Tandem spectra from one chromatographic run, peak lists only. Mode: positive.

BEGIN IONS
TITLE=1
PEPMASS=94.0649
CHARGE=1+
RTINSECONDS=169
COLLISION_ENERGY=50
94.0650 100
END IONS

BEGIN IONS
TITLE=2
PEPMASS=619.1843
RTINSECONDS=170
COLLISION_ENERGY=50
67.0142 12
118.9723 10
183.9872 10
485.1267 11
498.1449 18
499.1525 29
500.1557 48
501.1425 100
559.1674 11
560.1670 83
END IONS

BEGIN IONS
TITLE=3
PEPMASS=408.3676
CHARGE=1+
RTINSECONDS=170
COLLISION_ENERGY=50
62.0136 91
66.9364 87
66.9451 88
69.0297 94
107.8869 94
207.9030 89
219.9379 90
224.8018 89
245.2429 100
260.2832 99
301.1007 93
312.9758 90
379.6725 95
391.3543 89
END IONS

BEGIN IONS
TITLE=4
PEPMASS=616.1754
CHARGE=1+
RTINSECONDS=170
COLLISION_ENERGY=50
468.1015 4
482.1182 6
483.1261 11
496.1336 3
497.1415 37
498.1495 61
557.1625 62
616.1755 100
END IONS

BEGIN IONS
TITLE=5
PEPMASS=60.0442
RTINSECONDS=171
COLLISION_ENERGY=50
43.0178 38
60.0443 100
END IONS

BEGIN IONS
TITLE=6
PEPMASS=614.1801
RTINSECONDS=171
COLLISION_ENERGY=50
466.1075 9
480.1236 11
481.1306 15
495.1462 48
496.1546 88
536.1472 4
555.0650 6
555.1675 88
614.1797 100
END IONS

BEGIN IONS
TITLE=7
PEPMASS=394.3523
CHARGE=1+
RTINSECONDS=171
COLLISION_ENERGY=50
89.0599 68
134.0963 100
341.4013 60
394.3474 86
END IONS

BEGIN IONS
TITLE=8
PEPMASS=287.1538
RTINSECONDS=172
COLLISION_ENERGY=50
81.0698 23
97.0052 28
177.0682 90
180.0798 100
END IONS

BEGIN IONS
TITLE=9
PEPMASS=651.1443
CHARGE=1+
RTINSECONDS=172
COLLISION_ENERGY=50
468.1048 12
481.1112 11
482.1203 29
483.1237 47
497.1416 48
498.1509 32
541.1306 24
542.1366 31
556.1531 12
557.1622 51
592.1318 18
615.1674 100
616.1791 16
651.1442 19
END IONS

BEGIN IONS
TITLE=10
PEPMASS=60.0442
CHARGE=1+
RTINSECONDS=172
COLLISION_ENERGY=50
42.0337 26
43.0177 12
43.7180 10
44.0130 100
44.0210 60
END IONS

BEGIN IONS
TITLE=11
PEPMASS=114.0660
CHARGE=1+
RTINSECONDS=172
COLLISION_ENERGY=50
44.0494 100
114.0663 95
END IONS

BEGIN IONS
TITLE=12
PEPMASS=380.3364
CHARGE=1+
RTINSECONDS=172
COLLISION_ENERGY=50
52.1407 100
52.7628 94
110.4052 100
124.6072 86
271.3536 95
END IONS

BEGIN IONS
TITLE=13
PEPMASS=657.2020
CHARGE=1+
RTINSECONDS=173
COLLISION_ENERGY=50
70.6023 91
71.3839 77
77.7827 87
96.4963 96
254.7691 96
401.6268 93
452.2323 100
479.8352 90
END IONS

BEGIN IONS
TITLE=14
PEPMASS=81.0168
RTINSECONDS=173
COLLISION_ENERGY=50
44.0822 10
44.6025 9
46.8354 11
63.0063 21
65.9936 26
81.0169 100
END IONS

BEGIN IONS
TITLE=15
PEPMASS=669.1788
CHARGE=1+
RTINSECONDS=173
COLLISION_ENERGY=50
498.1532 71
557.1730 57
610.8334 54
616.1807 100
END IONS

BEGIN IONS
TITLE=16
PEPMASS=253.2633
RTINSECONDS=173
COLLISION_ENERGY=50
57.1943 23
67.4357 23
80.5198 23
102.7762 21
133.3768 24
136.2765 22
253.2635 100
END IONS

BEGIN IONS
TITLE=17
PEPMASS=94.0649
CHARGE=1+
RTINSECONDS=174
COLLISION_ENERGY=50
46.0319 2
94.0650 100
END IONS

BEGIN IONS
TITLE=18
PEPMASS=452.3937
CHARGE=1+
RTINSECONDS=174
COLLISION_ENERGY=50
68.0140 71
68.8710 100
85.2369 64
89.0598 84
99.4168 67
110.6397 66
118.2987 79
228.4352 88
346.1742 79
END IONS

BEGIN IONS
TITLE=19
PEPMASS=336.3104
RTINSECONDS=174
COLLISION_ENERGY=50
66.4424 100
70.3428 70
78.1363 83
83.3046 74
87.6664 86
155.6332 100
177.4055 90
207.5826 90
280.6128 87
END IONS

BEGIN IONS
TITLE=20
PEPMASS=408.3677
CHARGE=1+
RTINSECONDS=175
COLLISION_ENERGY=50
87.9921 91
177.1122 96
230.1277 89
301.7936 100
END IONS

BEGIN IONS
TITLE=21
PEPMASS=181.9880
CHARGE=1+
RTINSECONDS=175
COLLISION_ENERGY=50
47.8384 87
58.5286 70
64.0015 71
64.8104 73
92.0212 78
109.2972 80
162.6154 100
178.5515 78
179.7788 87
END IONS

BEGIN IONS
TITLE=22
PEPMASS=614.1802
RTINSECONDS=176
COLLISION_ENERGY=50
323.6683 3
352.9977 3
466.1098 6
480.1246 6
481.1287 13
494.1388 3
495.1458 43
496.1537 59
496.2406 5
508.7730 3
555.1672 63
614.1809 100
END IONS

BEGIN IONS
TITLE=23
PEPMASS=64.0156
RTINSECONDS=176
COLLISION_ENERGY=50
44.3848 100
46.4797 87
END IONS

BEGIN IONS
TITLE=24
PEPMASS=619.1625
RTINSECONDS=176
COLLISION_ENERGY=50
229.9503 17
498.1598 19
499.1491 31
500.1504 36
501.1439 100
513.3511 15
560.1631 86
END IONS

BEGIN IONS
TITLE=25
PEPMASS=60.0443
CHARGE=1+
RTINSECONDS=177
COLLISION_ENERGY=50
43.0178 30
60.0443 100
END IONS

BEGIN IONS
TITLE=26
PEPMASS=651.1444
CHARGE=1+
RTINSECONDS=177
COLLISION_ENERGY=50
425.0668 10
459.5493 10
482.1200 30
483.1278 41
497.1437 60
498.1527 44
541.1313 25
542.1411 34
556.1577 18
557.1638 72
592.1368 12
615.1687 100
616.1797 23
651.1454 31
END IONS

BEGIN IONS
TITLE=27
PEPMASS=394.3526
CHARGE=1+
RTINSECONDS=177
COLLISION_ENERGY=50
116.1421 56
134.0966 100
143.0573 65
257.7594 58
287.3101 61
END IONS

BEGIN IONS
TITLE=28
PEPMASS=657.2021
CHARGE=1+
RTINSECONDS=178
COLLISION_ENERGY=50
75.9484 70
293.9470 100
396.4713 74
END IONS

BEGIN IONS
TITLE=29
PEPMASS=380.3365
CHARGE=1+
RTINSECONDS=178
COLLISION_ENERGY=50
51.4695 91
61.4129 76
62.6710 89
78.4407 80
82.7028 75
105.6638 82
175.5873 84
180.3555 100
END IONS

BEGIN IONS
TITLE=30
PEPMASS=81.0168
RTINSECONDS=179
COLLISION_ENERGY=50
47.9982 12
65.9935 22
81.0169 100
END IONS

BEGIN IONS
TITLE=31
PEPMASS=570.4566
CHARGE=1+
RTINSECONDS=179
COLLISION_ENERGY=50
89.0597 85
109.6435 79
195.9676 68
320.8512 100
END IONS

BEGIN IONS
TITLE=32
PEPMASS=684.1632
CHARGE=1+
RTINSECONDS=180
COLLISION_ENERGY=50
72.0514 93
84.0926 91
126.9281 100
471.5326 84
END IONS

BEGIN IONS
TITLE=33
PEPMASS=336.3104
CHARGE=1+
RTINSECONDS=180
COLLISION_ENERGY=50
59.9399 94
74.0013 86
196.8691 100
267.1618 90
END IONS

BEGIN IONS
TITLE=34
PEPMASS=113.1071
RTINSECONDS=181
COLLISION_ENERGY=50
70.0652 14
113.1072 100
END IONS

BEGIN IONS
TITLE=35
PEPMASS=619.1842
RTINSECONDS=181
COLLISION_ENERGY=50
311.9001 16
447.4999 13
467.2176 13
499.1503 22
500.1447 43
501.1417 100
559.1644 14
560.1680 72
END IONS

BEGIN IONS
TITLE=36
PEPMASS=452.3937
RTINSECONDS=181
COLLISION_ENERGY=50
57.0699 95
89.0597 89
94.1322 76
162.1792 82
432.3078 100
END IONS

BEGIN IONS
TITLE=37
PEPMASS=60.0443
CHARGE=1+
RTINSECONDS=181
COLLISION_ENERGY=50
42.0338 1
43.0178 30
60.0443 100
END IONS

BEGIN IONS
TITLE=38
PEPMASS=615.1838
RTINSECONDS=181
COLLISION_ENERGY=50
266.2988 14
482.1305 14
496.1524 46
497.1571 71
498.1489 12
556.1696 57
557.1674 15
615.1868 100
END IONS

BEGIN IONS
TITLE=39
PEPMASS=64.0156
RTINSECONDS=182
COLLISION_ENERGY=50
42.7112 100
50.9242 86
51.4345 86
51.7497 98
60.4555 83
END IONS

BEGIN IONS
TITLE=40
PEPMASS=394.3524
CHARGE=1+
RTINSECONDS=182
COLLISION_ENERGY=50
86.9446 41
89.0595 39
171.0276 37
394.3481 100
END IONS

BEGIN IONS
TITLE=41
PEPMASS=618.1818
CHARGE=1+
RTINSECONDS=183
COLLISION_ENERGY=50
94.9382 18
152.1596 18
183.9661 17
499.1462 27
500.1486 40
501.1433 100
555.8275 17
559.1637 25
560.1633 94
END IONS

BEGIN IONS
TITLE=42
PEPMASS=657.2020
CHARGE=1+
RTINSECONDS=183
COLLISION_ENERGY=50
87.0262 88
95.1227 100
95.1310 93
396.4773 100
562.0170 92
END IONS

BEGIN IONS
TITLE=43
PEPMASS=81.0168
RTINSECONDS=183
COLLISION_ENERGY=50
45.0282 11
50.9255 10
54.0339 15
60.0457 9
65.9936 24
81.0168 100
END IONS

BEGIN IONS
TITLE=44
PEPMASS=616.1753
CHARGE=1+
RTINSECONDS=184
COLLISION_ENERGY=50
468.1031 4
482.1187 6
483.1263 11
496.1367 3
497.1418 37
498.1497 57
557.1627 59
616.1757 100
END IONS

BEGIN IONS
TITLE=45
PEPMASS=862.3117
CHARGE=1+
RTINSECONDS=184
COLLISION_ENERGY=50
483.1269 11
497.1421 30
498.1498 50
557.1630 80
616.1761 100
END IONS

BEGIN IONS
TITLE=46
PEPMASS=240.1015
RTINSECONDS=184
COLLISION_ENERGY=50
60.6086 11
66.3982 11
67.8175 11
72.7600 10
85.1256 11
157.0316 11
240.1018 100
END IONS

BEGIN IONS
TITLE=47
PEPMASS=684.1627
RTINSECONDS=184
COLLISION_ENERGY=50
73.0472 69
204.1404 61
350.9556 65
521.1341 100
624.2770 58
END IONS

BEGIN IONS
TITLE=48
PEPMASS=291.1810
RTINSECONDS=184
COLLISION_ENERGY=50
52.9506 49
121.1320 44
143.9911 47
245.1270 100
END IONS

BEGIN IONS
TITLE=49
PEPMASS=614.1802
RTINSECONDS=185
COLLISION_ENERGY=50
79.0695 5
85.0428 5
124.1346 5
465.0971 7
481.1326 20
495.1461 51
496.1539 84
555.1655 79
614.1807 100
END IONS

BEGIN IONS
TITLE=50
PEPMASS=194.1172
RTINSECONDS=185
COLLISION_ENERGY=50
45.0681 20
58.0652 37
135.0436 100
194.1177 72
END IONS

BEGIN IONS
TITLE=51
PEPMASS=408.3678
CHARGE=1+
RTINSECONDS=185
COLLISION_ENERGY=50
51.3200 66
52.5906 72
54.7041 69
89.0598 100
END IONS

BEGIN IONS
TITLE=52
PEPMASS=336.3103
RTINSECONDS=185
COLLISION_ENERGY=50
62.7581 70
86.1413 76
186.2580 82
240.4167 79
248.9936 100
303.4582 84
END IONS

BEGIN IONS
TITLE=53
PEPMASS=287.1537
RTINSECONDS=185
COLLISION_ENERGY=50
53.9076 18
97.0050 38
144.1170 17
177.0669 93
180.0802 100
181.0893 21
245.8362 18
END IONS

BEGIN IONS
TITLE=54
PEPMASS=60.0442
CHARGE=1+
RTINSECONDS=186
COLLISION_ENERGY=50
43.0178 32
60.0443 100
END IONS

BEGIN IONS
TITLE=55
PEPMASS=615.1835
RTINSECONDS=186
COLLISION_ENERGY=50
69.9818 11
151.9738 14
219.1169 12
225.7705 11
429.8203 11
482.1249 21
496.1526 48
497.1559 88
547.5543 13
556.1672 62
574.4878 13
615.1807 100
END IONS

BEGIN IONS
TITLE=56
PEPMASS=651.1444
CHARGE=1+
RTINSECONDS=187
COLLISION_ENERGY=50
482.1166 30
483.1310 37
497.1426 48
498.1489 45
541.1310 36
542.1422 45
557.1635 40
615.1680 100
651.1429 25
END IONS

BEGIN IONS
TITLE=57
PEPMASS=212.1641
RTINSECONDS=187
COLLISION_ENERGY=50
58.0650 100
84.0814 31
212.1644 59
END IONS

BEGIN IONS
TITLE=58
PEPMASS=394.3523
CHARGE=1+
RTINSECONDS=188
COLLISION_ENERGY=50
134.0968 100
150.0668 91
230.1116 81
249.8151 85
394.3487 95
END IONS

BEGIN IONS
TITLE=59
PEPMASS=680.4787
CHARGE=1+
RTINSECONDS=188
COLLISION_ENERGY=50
146.9704 76
148.1669 91
273.5385 100
END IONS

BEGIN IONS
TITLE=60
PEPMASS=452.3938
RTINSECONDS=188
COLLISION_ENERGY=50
51.3182 79
59.6629 90
62.6777 100
67.6111 82
85.6835 81
89.0596 91
195.0611 93
434.3900 100
END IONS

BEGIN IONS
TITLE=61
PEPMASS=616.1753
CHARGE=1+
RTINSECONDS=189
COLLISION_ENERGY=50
468.1017 4
482.1180 7
483.1260 11
496.1322 3
497.1418 39
498.1494 62
557.1624 63
616.1754 100
END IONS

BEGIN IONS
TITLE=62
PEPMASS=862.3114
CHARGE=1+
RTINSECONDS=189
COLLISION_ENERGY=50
482.1206 4
483.1278 9
497.1414 31
498.1489 50
557.1627 79
616.1757 100
END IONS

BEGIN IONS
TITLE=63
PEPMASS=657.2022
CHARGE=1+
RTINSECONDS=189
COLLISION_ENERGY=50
76.0144 67
77.3703 72
320.9669 75
452.8141 100
END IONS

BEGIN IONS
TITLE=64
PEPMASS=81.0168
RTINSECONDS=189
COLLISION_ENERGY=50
57.7671 11
62.1203 13
65.9935 13
72.4461 10
81.0169 100
END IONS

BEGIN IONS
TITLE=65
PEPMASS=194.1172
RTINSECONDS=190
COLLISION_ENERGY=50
45.3640 17
48.8218 18
57.1066 16
58.0650 22
59.1816 17
129.7268 17
130.2673 17
133.1904 16
135.0439 100
181.3799 16
194.1176 64
END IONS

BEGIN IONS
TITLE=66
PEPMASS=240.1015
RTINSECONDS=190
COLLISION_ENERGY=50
58.0653 14
138.1011 12
166.8590 12
240.1012 100
END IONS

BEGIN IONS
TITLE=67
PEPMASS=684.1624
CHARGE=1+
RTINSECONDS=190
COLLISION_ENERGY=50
73.0465 94
362.4151 92
450.4189 100
END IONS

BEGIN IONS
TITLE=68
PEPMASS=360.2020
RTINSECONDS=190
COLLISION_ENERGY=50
52.0566 34
58.0651 45
81.1163 31
91.0543 100
256.9715 29
268.2991 33
END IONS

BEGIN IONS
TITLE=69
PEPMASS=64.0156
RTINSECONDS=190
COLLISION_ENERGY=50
47.3548 100
END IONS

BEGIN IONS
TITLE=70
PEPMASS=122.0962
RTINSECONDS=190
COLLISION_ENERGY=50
61.2648 5
122.0965 100
END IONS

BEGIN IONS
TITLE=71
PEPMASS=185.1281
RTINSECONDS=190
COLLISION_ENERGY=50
59.0729 69
98.9620 33
116.9715 44
117.9798 100
140.9958 42
185.1276 42
END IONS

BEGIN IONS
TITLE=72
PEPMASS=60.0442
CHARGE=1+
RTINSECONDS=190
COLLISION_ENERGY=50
43.0178 30
44.0494 2
60.0443 100
END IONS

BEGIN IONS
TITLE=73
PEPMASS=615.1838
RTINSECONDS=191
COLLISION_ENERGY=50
71.0459 20
482.1301 18
496.1511 53
497.1555 86
556.1688 92
615.1819 100
END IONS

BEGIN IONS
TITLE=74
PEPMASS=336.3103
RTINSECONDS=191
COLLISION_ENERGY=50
51.9629 84
67.1654 73
94.5935 100
130.3855 88
END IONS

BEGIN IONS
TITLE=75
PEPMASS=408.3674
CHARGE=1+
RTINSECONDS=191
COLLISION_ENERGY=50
50.0414 94
57.9743 91
209.7530 89
355.2710 100
END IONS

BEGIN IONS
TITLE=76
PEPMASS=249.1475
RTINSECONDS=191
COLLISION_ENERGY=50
60.0809 98
61.0845 33
118.0652 46
119.0686 30
147.0634 61
148.0663 57
189.0744 55
190.0767 100
END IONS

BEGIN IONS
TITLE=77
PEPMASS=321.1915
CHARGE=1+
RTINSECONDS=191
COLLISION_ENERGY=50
52.3034 87
76.3655 96
113.2422 97
188.5208 87
261.3679 100
267.9253 83
END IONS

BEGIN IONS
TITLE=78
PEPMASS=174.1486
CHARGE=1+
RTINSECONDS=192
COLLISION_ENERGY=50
56.9669 84
115.0753 100
116.7304 83
174.1505 82
END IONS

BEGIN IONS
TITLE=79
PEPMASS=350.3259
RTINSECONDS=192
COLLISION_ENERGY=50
94.6951 84
105.6695 100
222.3162 97
END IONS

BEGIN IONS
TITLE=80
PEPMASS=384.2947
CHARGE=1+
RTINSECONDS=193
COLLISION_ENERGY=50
60.5715 100
63.0905 83
91.0175 86
105.8344 90
328.9853 90
331.6397 86
END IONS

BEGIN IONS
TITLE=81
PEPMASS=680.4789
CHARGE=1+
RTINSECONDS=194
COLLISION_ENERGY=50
89.0591 82
338.9620 100
352.1252 86
363.6800 89
485.8304 94
END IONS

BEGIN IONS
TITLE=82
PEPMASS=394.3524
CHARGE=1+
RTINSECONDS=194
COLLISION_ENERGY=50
134.0959 52
214.1544 49
225.1880 58
310.0474 54
394.3487 100
END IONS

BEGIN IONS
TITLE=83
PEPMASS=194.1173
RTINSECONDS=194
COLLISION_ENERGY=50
58.0651 35
107.0496 25
128.8787 20
135.0440 100
194.1179 82
END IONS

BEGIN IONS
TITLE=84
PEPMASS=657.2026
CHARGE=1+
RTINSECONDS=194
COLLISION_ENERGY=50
127.9777 87
270.3202 84
463.7554 100
616.2268 91
END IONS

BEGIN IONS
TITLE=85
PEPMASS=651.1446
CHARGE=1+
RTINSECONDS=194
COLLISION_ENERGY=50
146.9362 16
166.8175 16
310.1109 17
482.1202 26
483.1269 29
497.1432 32
498.1500 45
542.1408 29
556.1624 22
557.1657 61
615.1733 100
END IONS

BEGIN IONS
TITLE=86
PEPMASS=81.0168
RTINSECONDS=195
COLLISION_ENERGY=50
43.7536 16
53.4104 14
65.9935 36
81.0170 100
END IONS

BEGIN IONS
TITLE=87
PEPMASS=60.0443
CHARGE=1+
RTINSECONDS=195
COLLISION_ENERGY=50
43.0178 31
44.0494 3
45.0572 2
60.0443 100
END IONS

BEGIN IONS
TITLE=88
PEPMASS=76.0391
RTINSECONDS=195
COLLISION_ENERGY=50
46.2448 39
47.2698 53
68.7563 42
76.0393 100
END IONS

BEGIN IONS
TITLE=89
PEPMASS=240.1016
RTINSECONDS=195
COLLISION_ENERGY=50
54.2681 14
70.3632 12
102.6005 11
119.2813 10
132.9416 10
161.7045 11
175.1389 10
240.1024 100
END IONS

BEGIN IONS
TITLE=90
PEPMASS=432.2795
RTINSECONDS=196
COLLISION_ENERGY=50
70.3428 97
79.7827 81
154.8949 100
287.0175 92
304.4607 84
END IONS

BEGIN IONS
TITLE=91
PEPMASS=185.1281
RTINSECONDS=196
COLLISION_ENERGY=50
59.0732 39
98.9613 22
105.0816 20
116.9721 57
117.9797 100
140.9953 19
175.9229 20
185.1288 56
END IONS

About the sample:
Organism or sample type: Homo sapiens (uninfected)
Acquired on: Thermo Orbitrap Exploris 240
Material: red blood cells
Time: 8 h
Health: uninfected
Treatment: vehicle (DMSO)
Sample: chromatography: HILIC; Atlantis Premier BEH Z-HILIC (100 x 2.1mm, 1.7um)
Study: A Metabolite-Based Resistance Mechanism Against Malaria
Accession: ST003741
